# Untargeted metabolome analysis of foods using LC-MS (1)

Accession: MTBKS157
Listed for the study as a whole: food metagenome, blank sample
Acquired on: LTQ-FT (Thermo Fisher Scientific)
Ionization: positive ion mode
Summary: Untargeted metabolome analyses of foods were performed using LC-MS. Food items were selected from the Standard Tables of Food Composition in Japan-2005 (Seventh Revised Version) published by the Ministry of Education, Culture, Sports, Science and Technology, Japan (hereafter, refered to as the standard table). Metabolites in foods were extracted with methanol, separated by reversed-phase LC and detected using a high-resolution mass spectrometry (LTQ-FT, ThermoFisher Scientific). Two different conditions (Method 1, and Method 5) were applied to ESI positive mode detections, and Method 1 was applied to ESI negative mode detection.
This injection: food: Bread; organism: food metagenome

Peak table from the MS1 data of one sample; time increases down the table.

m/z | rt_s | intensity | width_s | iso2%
858.091 | 668 | 5.5e4 | 11 | -
960.073 | 668 | 5.5e4 | 11 | -
546.869 | 668 | 4.9e4 | 6 | -
1206.725 | 668 | 4.7e4 | 8 | -
926.079 | 668 | 4.5e4 | 11 | -
394.600 | 668 | 4.2e4 | 25 | -
826.807 | 668 | 4.2e4 | 8 | -
973.614 | 668 | 4.2e4 | 14 | -
482.885 | 668 | 3.9e4 | 8 | -
346.910 | 668 | 3.7e4 | 8 | -
758.816 | 668 | 3.5e4 | 6 | -
981.027 | 668 | 3.5e4 | 6 | -
1343.871 | 668 | 3.4e4 | 61 | -
502.216 | 668 | 3.0e4 | 24 | -
724.826 | 668 | 3.0e4 | 6 | -
913.040 | 668 | 2.6e4 | 11 | -
790.104 | 668 | 2.5e4 | 9 | -
656.816 | 668 | 2.2e4 | 8 | -
1081.307 | 670 | 9.1e4 | 16 | -
690.549 | 670 | 8.7e4 | 12 | -
886.807 | 670 | 7.1e4 | 8 | -
567.892 | 670 | 6.5e4 | 34 | -
552.442 | 670 | 6.0e4 | 16 | -
436.880 | 670 | 5.6e4 | 11 | -
394.607 | 670 | 4.7e4 | 14 | -
414.898 | 670 | 4.2e4 | 8 | -
824.097 | 670 | 3.7e4 | 14 | -
502.225 | 670 | 3.5e4 | 19 | -
368.892 | 670 | 3.4e4 | 8 | -
879.045 | 670 | 3.3e4 | 9 | -
1259.192 | 670 | 3.2e4 | 9 | -
811.057 | 670 | 3.2e4 | 9 | -
588.829 | 670 | 3.1e4 | 8 | -
1285.268 | 670 | 3.0e4 | 12 | -
756.110 | 670 | 3.0e4 | 9 | -
926.581 | 670 | 2.5e4 | 12 | -
613.826 | 671 | 9.0e4 | 15 | -
1149.294 | 671 | 7.6e4 | 16 | -
278.923 | 671 | 4.9e4 | 9 | -
1191.203 | 671 | 4.2e4 | 8 | -
1123.216 | 671 | 4.2e4 | 12 | -
1217.282 | 671 | 4.1e4 | 14 | -
460.377 | 671 | 4.0e4 | 14 | -
1348.910 | 671 | 2.8e4 | 74 | -
520.840 | 671 | 2.6e4 | 16 | -
947.033 | 671 | 2.4e4 | 8 | -
964.787 | 673 | 1.1e5 | 6 | -
987.241 | 673 | 8.1e4 | 12 | -
1055.229 | 673 | 7.2e4 | 12 | -
954.758 | 673 | 6.8e4 | 6 | -
961.163 | 673 | 6.1e4 | 9 | -
694.832 | 673 | 5.9e4 | 6 | -
1100.762 | 673 | 5.7e4 | 6 | -
830.807 | 673 | 5.3e4 | 6 | -
1029.152 | 673 | 4.8e4 | 8 | -
762.820 | 673 | 4.0e4 | 6 | -
1097.139 | 673 | 3.9e4 | 9 | -
572.834 | 673 | 3.9e4 | 6 | -
853.270 | 673 | 3.3e4 | 9 | -
449.378 | 673 | 2.5e4 | 65 | -
368.302 | 673 | 2.3e4 | 14 | -
893.175 | 674 | 8.5e4 | 11 | -
558.857 | 674 | 8.4e4 | 6 | -
818.782 | 674 | 7.8e4 | 8 | -
490.870 | 674 | 6.2e4 | 9 | -
820.778 | 674 | 6.1e4 | 6 | -
422.882 | 674 | 6.1e4 | 8 | -
354.895 | 674 | 5.5e4 | 8 | -
626.845 | 674 | 5.3e4 | 8 | -
748.640 | 674 | 5.2e4 | 72 | -
888.767 | 674 | 5.2e4 | 6 | -
640.822 | 674 | 4.7e4 | 8 | -
1090.734 | 674 | 3.8e4 | 6 | -
242.926 | 674 | 3.0e4 | 12 | -
956.754 | 674 | 3.0e4 | 6 | -
562.510 | 674 | 3.0e4 | 57 | -
1045.198 | 674 | 2.5e4 | 9 | -
564.718 | 674 | 2.3e4 | 53 | -
964.821 | 676 | 1.1e5 | 61 | -
284.910 | 676 | 1.1e5 | 6 | -
750.794 | 676 | 1.1e5 | 8 | -
616.816 | 676 | 8.9e4 | 6 | -
548.828 | 676 | 8.5e4 | 8 | -
684.803 | 676 | 8.0e4 | 6 | -
808.753 | 676 | 7.7e4 | 6 | -
742.762 | 676 | 7.1e4 | 8 | -
677.020 | 676 | 6.7e4 | 65 | -
552.464 | 676 | 6.1e4 | 27 | -
846.068 | 676 | 5.1e4 | 58 | -
876.741 | 676 | 4.9e4 | 6 | -
1019.121 | 676 | 4.8e4 | 9 | -
1087.109 | 676 | 4.7e4 | 6 | -
1012.716 | 676 | 4.2e4 | 6 | -
671.960 | 676 | 4.2e4 | 41 | -
615.791 | 676 | 3.7e4 | 67 | -
561.631 | 676 | 3.4e4 | 59 | -
674.480 | 676 | 3.3e4 | 51 | -
436.859 | 676 | 3.3e4 | 8 | -
286.907 | 676 | 3.1e4 | 11 | -
802.718 | 676 | 3.1e4 | 6 | -
562.805 | 676 | 2.9e4 | 6 | -
559.447 | 676 | 2.9e4 | 61 | -
516.229 | 676 | 2.7e4 | 53 | -
840.138 | 676 | 2.6e4 | 57 | -
536.802 | 677 | 1.1e5 | 8 | -
825.187 | 677 | 1.1e5 | 11 | -
606.787 | 677 | 1.1e5 | 8 | -
604.790 | 677 | 1.0e5 | 6 | -
613.847 | 677 | 9.9e4 | 22 | -
843.093 | 677 | 9.8e4 | 65 | -
962.240 | 677 | 9.7e4 | 58 | -
538.799 | 677 | 9.6e4 | 8 | -
674.775 | 677 | 9.5e4 | 8 | -
672.778 | 677 | 9.3e4 | 6 | -
480.841 | 677 | 8.8e4 | 8 | -
410.856 | 677 | 8.7e4 | 11 | -
612.644 | 677 | 8.4e4 | 57 | -
967.417 | 677 | 7.6e4 | 57 | -
412.853 | 677 | 7.5e4 | 8 | -
740.765 | 677 | 7.4e4 | 6 | -
800.721 | 677 | 7.3e4 | 6 | -
1124.107 | 677 | 7.2e4 | 57 | -
959.672 | 677 | 6.6e4 | 61 | -
790.692 | 677 | 5.9e4 | 6 | -
561.193 | 677 | 5.7e4 | 67 | -
730.737 | 677 | 5.7e4 | 8 | -
732.734 | 677 | 5.5e4 | 8 | -
344.866 | 677 | 5.3e4 | 9 | -
424.969 | 677 | 5.3e4 | 27 | -
394.618 | 677 | 5.1e4 | 15 | -
662.748 | 677 | 5.1e4 | 6 | -
951.134 | 677 | 5.1e4 | 12 | -
839.158 | 677 | 4.5e4 | 55 | -
1125.867 | 677 | 4.4e4 | 55 | -
613.689 | 677 | 4.3e4 | 67 | -
666.743 | 677 | 4.1e4 | 6 | -
966.117 | 677 | 3.7e4 | 55 | -
426.830 | 677 | 3.1e4 | 9 | -
622.761 | 677 | 3.1e4 | 6 | -
554.773 | 677 | 3.0e4 | 6 | -
518.088 | 677 | 2.9e4 | 67 | -
1129.402 | 677 | 2.7e4 | 53 | -
520.337 | 677 | 2.6e4 | 57 | -
620.764 | 677 | 2.6e4 | 8 | -
943.103 | 677 | 2.6e4 | 6 | -
817.153 | 677 | 2.3e4 | 9 | -
596.758 | 679 | 9.3e4 | 9 | -
342.869 | 679 | 9.0e4 | 11 | -
517.715 | 679 | 9.0e4 | 65 | -
526.773 | 679 | 8.9e4 | 9 | -
614.738 | 679 | 8.6e4 | 67 | -
562.950 | 679 | 8.5e4 | 67 | -
528.771 | 679 | 8.0e4 | 6 | -
664.746 | 679 | 8.0e4 | 6 | -
789.216 | 679 | 7.3e4 | 24 | -
516.971 | 679 | 7.3e4 | 67 | -
468.815 | 679 | 7.2e4 | 8 | -
216.923 | 679 | 7.2e4 | 9 | -
470.812 | 679 | 7.2e4 | 9 | -
747.084 | 679 | 6.8e4 | 97 | -
594.761 | 679 | 6.3e4 | 8 | -
1381.088 | 679 | 6.0e4 | 14 | -
883.145 | 679 | 5.9e4 | 11 | -
560.319 | 679 | 5.9e4 | 63 | -
722.704 | 679 | 5.6e4 | 6 | -
720.708 | 679 | 5.3e4 | 6 | -
848.652 | 679 | 5.0e4 | 5 | -
780.662 | 679 | 4.8e4 | 6 | -
518.461 | 679 | 4.7e4 | 61 | -
332.840 | 679 | 4.6e4 | 9 | -
724.702 | 679 | 4.5e4 | 8 | -
481.132 | 679 | 4.3e4 | 69 | -
916.639 | 679 | 4.2e4 | 6 | -
483.721 | 679 | 4.1e4 | 57 | -
656.714 | 679 | 4.1e4 | 6 | -
530.768 | 679 | 4.0e4 | 8 | -
1009.091 | 679 | 4.0e4 | 9 | -
483.071 | 679 | 3.6e4 | 58 | -
598.755 | 679 | 3.5e4 | 8 | -
560.756 | 679 | 3.2e4 | 55 | -
472.809 | 679 | 3.1e4 | 6 | -
705.183 | 679 | 2.8e4 | 12 | -
218.920 | 679 | 2.7e4 | 8 | -
481.777 | 679 | 2.7e4 | 53 | -
610.735 | 679 | 2.6e4 | 8 | -
404.821 | 679 | 2.5e4 | 6 | -
963.529 | 679 | 2.4e4 | 58 | -
841.121 | 679 | 2.3e4 | 57 | -
894.177 | 679 | 2.3e4 | 9 | -
300.884 | 679 | 2.2e4 | 6 | -
519.210 | 680 | 9.8e4 | 65 | -
562.070 | 680 | 9.7e4 | 63 | -
586.729 | 680 | 8.7e4 | 9 | -
460.783 | 680 | 7.8e4 | 8 | -
518.742 | 680 | 7.1e4 | 8 | -
750.201 | 680 | 6.9e4 | 74 | -
402.824 | 680 | 6.6e4 | 9 | -
654.717 | 680 | 6.5e4 | 12 | -
392.795 | 680 | 6.4e4 | 6 | -
644.688 | 680 | 6.3e4 | 8 | -
400.827 | 680 | 6.3e4 | 9 | -
563.833 | 680 | 6.2e4 | 65 | -
334.837 | 680 | 6.1e4 | 9 | -
394.623 | 680 | 5.7e4 | 22 | -
712.675 | 680 | 5.4e4 | 6 | -
424.975 | 680 | 5.3e4 | 22 | -
646.685 | 680 | 5.3e4 | 8 | -
770.634 | 680 | 5.2e4 | 6 | -
458.786 | 680 | 5.0e4 | 8 | -
584.733 | 680 | 5.0e4 | 6 | -
652.719 | 680 | 4.9e4 | 6 | -
516.744 | 680 | 4.9e4 | 8 | -
276.878 | 680 | 4.6e4 | 8 | -
714.673 | 680 | 4.3e4 | 6 | -
1104.889 | 680 | 4.3e4 | 11 | -
216.922 | 680 | 4.3e4 | 12 | -
838.623 | 680 | 4.0e4 | 6 | -
941.104 | 680 | 3.8e4 | 9 | -
502.241 | 680 | 3.7e4 | 32 | -
462.779 | 680 | 3.7e4 | 6 | -
772.632 | 680 | 3.6e4 | 8 | -
480.489 | 680 | 3.6e4 | 60 | -
418.799 | 680 | 3.2e4 | 6 | -
670.691 | 680 | 3.1e4 | 8 | -
931.076 | 680 | 3.0e4 | 8 | -
828.593 | 680 | 3.0e4 | 6 | -
368.313 | 680 | 2.9e4 | 12 | -
542.748 | 680 | 2.9e4 | 6 | -
552.776 | 680 | 2.8e4 | 8 | -
692.618 | 680 | 2.5e4 | 6 | -
449.940 | 680 | 2.4e4 | 60 | -
358.843 | 680 | 2.4e4 | 8 | -
600.706 | 680 | 2.3e4 | 6 | -
672.688 | 680 | 2.2e4 | 6 | -
576.701 | 682 | 7.0e4 | 6 | -
1120.604 | 682 | 6.9e4 | 67 | -
1127.632 | 682 | 5.9e4 | 64 | -
815.158 | 682 | 5.7e4 | 12 | -
588.726 | 682 | 5.5e4 | 6 | -
274.881 | 682 | 5.5e4 | 6 | -
450.754 | 682 | 5.4e4 | 6 | -
390.798 | 682 | 5.4e4 | 8 | -
578.698 | 682 | 5.0e4 | 6 | -
534.716 | 682 | 4.9e4 | 6 | -
568.668 | 682 | 4.4e4 | 6 | -
520.738 | 682 | 4.2e4 | 8 | -
873.116 | 682 | 4.2e4 | 9 | -
704.643 | 682 | 4.0e4 | 8 | -
502.233 | 682 | 4.0e4 | 22 | -
702.647 | 682 | 3.9e4 | 6 | -
448.757 | 682 | 3.9e4 | 6 | -
1353.991 | 682 | 3.8e4 | 55 | -
452.751 | 682 | 3.6e4 | 6 | -
544.745 | 682 | 3.5e4 | 9 | -
520.713 | 682 | 3.3e4 | 58 | -
264.853 | 682 | 3.2e4 | 6 | -
602.703 | 682 | 3.2e4 | 6 | -
508.713 | 682 | 3.2e4 | 6 | -
482.100 | 682 | 3.0e4 | 65 | -
660.662 | 682 | 2.8e4 | 8 | -
662.659 | 682 | 2.6e4 | 6 | -
322.811 | 682 | 2.5e4 | 6 | -
476.757 | 682 | 2.4e4 | 8 | -
762.602 | 682 | 2.4e4 | 6 | -
368.307 | 682 | 2.4e4 | 24 | -
517.343 | 682 | 2.4e4 | 61 | -
232.897 | 682 | 2.3e4 | 9 | -
690.566 | 684 | 1.0e5 | 15 | -
613.836 | 684 | 9.7e4 | 32 | -
552.456 | 684 | 6.2e4 | 24 | -
673.218 | 684 | 5.8e4 | 59 | -
610.563 | 684 | 5.2e4 | 69 | -
1122.353 | 684 | 5.0e4 | 64 | -
460.382 | 684 | 3.9e4 | 22 | -
721.092 | 684 | 3.9e4 | 6 | -
566.672 | 684 | 3.8e4 | 6 | -
518.835 | 684 | 3.7e4 | 59 | -
433.093 | 684 | 3.6e4 | 9 | -
510.710 | 684 | 3.5e4 | 6 | -
324.808 | 684 | 3.4e4 | 8 | -
440.725 | 684 | 3.2e4 | 6 | -
532.719 | 684 | 3.1e4 | 8 | -
960.954 | 684 | 2.9e4 | 55 | -
519.585 | 684 | 2.8e4 | 64 | -
875.112 | 684 | 2.5e4 | 8 | -
384.764 | 684 | 2.4e4 | 8 | -
350.811 | 684 | 2.4e4 | 6 | -
526.685 | 684 | 2.3e4 | 6 | -
595.146 | 685 | 9.7e4 | 9 | -
653.105 | 685 | 6.2e4 | 8 | -
711.063 | 685 | 5.4e4 | 8 | -
675.748 | 685 | 5.3e4 | 70 | -
479.848 | 685 | 3.9e4 | 63 | -
771.018 | 685 | 3.2e4 | 9 | -
663.133 | 685 | 2.7e4 | 15 | -
450.504 | 685 | 2.6e4 | 65 | -
933.071 | 685 | 2.3e4 | 6 | -
266.159 | 687 | 1.0e5 | 6 | -
789.226 | 687 | 6.5e4 | 15 | -
491.052 | 687 | 3.6e4 | 8 | -
713.061 | 687 | 3.4e4 | 6 | -
845.074 | 687 | 3.2e4 | 57 | -
538.982 | 688 | 1.2e5 | 8 | -
703.031 | 688 | 1.1e5 | 6 | -
540.979 | 688 | 9.9e4 | 6 | -
805.129 | 688 | 9.5e4 | 8 | 68
659.050 | 688 | 9.2e4 | 6 | -
598.937 | 688 | 9.1e4 | 6 | -
760.991 | 688 | 8.9e4 | 6 | -
554.955 | 688 | 7.1e4 | 5 | -
596.940 | 688 | 6.8e4 | 6 | -
719.006 | 688 | 6.8e4 | 6 | -
865.085 | 688 | 6.6e4 | 8 | -
556.953 | 688 | 6.1e4 | 6 | -
863.087 | 688 | 5.9e4 | 4 | -
498.994 | 688 | 5.0e4 | 6 | -
424.980 | 688 | 4.2e4 | 21 | -
552.475 | 688 | 4.1e4 | 11 | -
909.224 | 688 | 3.6e4 | 19 | -
763.146 | 688 | 3.6e4 | 6 | -
460.391 | 688 | 3.1e4 | 15 | -
821.102 | 688 | 2.4e4 | 6 | -
502.250 | 688 | 2.3e4 | 26 | -
1045.151 | 690 | 1.0e5 | 6 | -
1147.249 | 690 | 9.3e4 | 6 | -
439.038 | 690 | 8.4e4 | 8 | -
483.020 | 690 | 8.1e4 | 6 | -
496.997 | 690 | 7.0e4 | 6 | -
613.858 | 690 | 6.8e4 | 22 | -
1149.246 | 690 | 6.2e4 | 7 | -
881.098 | 690 | 6.0e4 | 8 | -
941.056 | 690 | 4.4e4 | 6 | -
603.089 | 690 | 4.2e4 | 8 | -
1207.205 | 690 | 3.2e4 | 6 | -
943.211 | 691 | 8.4e4 | 8 | -
825.137 | 691 | 7.7e4 | 7 | -
1001.168 | 691 | 6.0e4 | 6 | -
705.186 | 691 | 5.7e4 | 10 | -
839.115 | 691 | 5.6e4 | 7 | -
883.095 | 691 | 5.5e4 | 8 | -
1003.164 | 691 | 5.4e4 | 7 | -
394.613 | 691 | 5.3e4 | 46 | -
1251.343 | 691 | 4.4e4 | 7 | -
1105.263 | 691 | 3.9e4 | 7 | -
945.207 | 691 | 2.3e4 | 7 | -
1269.355 | 693 | 1.0e5 | 9 | -
537.196 | 693 | 8.9e4 | 9 | -
781.156 | 693 | 6.7e4 | 9 | -
365.093 | 693 | 6.3e4 | 8 | -
707.176 | 693 | 6.0e4 | 20 | -
1031.275 | 693 | 5.9e4 | 10 | -
1047.305 | 693 | 5.7e4 | 9 | -
296.066 | 693 | 5.7e4 | 7 | -
680.169 | 693 | 5.1e4 | 5 | -
527.132 | 693 | 5.0e4 | 12 | -
365.097 | 693 | 4.8e4 | 12 | -
522.204 | 693 | 3.6e4 | 12 | -
751.770 | 693 | 3.0e4 | 72 | -
783.153 | 693 | 2.4e4 | 7 | -
1107.301 | 695 | 9.3e4 | 9 | 33
406.132 | 695 | 6.1e4 | 10 | -
690.552 | 695 | 6.1e4 | 12 | -
1373.448 | 695 | 2.9e4 | 9 | -
1104.867 | 695 | 2.7e4 | 21 | -
1009.295 | 695 | 2.7e4 | 16 | -
460.372 | 695 | 2.5e4 | 11 | -
1171.403 | 697 | 8.8e4 | 20 | 18
1211.397 | 697 | 7.5e4 | 9 | -
708.178 | 697 | 5.6e4 | 13 | -
613.820 | 697 | 5.1e4 | 20 | -
789.190 | 697 | 4.4e4 | 19 | -
552.440 | 697 | 3.5e4 | 13 | -
394.606 | 697 | 3.1e4 | 17 | -
424.958 | 697 | 3.0e4 | 22 | -
624.236 | 697 | 2.5e4 | 9 | -
1301.428 | 697 | 2.4e4 | 11 | -
462.182 | 698 | 1.0e5 | 9 | -
594.225 | 698 | 6.8e4 | 9 | -
360.150 | 698 | 6.2e4 | 9 | -
545.170 | 698 | 3.8e4 | 14 | -
394.630 | 698 | 3.6e4 | 15 | -
1391.459 | 698 | 3.3e4 | 7 | -
1462.001 | 698 | 3.0e4 | 7 | -
702.268 | 700 | 5.8e4 | 16 | -
1049.342 | 700 | 4.9e4 | 16 | -
137.052 | 700 | 2.3e4 | 11 | -
1380.972 | 702 | 3.1e4 | 9 | -
487.156 | 702 | 2.4e4 | 31 | -
829.248 | 702 | 2.2e4 | 25 | -
488.170 | 704 | 7.2e4 | 33 | -
1153.390 | 704 | 3.2e4 | 38 | -
652.229 | 704 | 3.0e4 | 28 | -
1279.446 | 704 | 2.2e4 | 11 | -
1369.477 | 706 | 2.3e4 | 9 | -
523.188 | 708 | 1.1e5 | 16 | -
525.203 | 708 | 9.4e4 | 11 | -
1027.360 | 708 | 2.8e4 | 14 | -
344.127 | 708 | 2.6e4 | 12 | -
1360.473 | 708 | 2.4e4 | 11 | -
613.844 | 709 | 4.3e4 | 8 | -
